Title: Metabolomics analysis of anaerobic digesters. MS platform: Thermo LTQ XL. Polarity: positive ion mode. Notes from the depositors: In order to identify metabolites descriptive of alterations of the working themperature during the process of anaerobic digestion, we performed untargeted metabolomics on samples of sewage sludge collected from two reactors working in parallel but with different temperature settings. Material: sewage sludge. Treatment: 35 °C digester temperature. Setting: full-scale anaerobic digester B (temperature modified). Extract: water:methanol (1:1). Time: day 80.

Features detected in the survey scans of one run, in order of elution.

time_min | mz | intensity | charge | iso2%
19.03 | 98.975 | 1.0e4 | - | -
19.06 | 74.096 | 1.4e5 | - | -
19.06 | 220.021 | 7.5e3 | - | -
19.08 | 420.279 | 8.3e3 | - | -
19.08 | 193.142 | 7.9e3 | - | -
19.09 | 306.263 | 9.4e3 | - | -
19.09 | 200.042 | 8.6e3 | - | -
19.11 | 140.001 | 3.3e5 | - | -
19.11 | 87.091 | 9.1e3 | - | -
19.12 | 286.118 | 2.5e4 | - | -
19.12 | 546.398 | 8.9e3 | - | -
19.12 | 181.979 | 8.3e3 | - | -
19.14 | 74.096 | 1.2e5 | - | -
19.14 | 77.071 | 1.8e4 | - | -
19.14 | 288.117 | 1.3e4 | - | -
19.14 | 198.950 | 9.1e3 | - | -
19.14 | 56.049 | 7.6e3 | - | -
19.15 | 164.105 | 2.6e4 | - | -
19.15 | 507.327 | 1.8e4 | - | -
19.15 | 261.130 | 9.1e3 | - | -
19.17 | 286.106 | 1.5e4 | - | -
19.17 | 117.113 | 1.2e4 | - | -
19.17 | 207.159 | 1.0e4 | - | -
19.17 | 164.098 | 9.0e3 | - | -
19.18 | 112.895 | 2.4e4 | - | -
19.18 | 200.026 | 1.7e4 | - | -
19.20 | 325.072 | 1.6e4 | - | -
19.20 | 398.001 | 1.1e4 | - | -
19.20 | 65.019 | 8.9e3 | - | -
19.21 | 372.347 | 9.1e3 | - | -
19.24 | 87.091 | 1.1e4 | - | -
19.24 | 202.019 | 9.8e3 | - | -
19.26 | 330.336 | 1.0e4 | - | -
19.26 | 241.528 | 8.3e3 | - | -
19.27 | 98.975 | 1.2e4 | - | -
19.29 | 131.162 | 9.2e3 | - | -
19.29 | 199.001 | 8.2e3 | - | -
19.30 | 326.066 | 1.8e4 | - | -
19.30 | 124.095 | 1.3e4 | - | -
19.30 | 261.130 | 1.1e4 | - | -
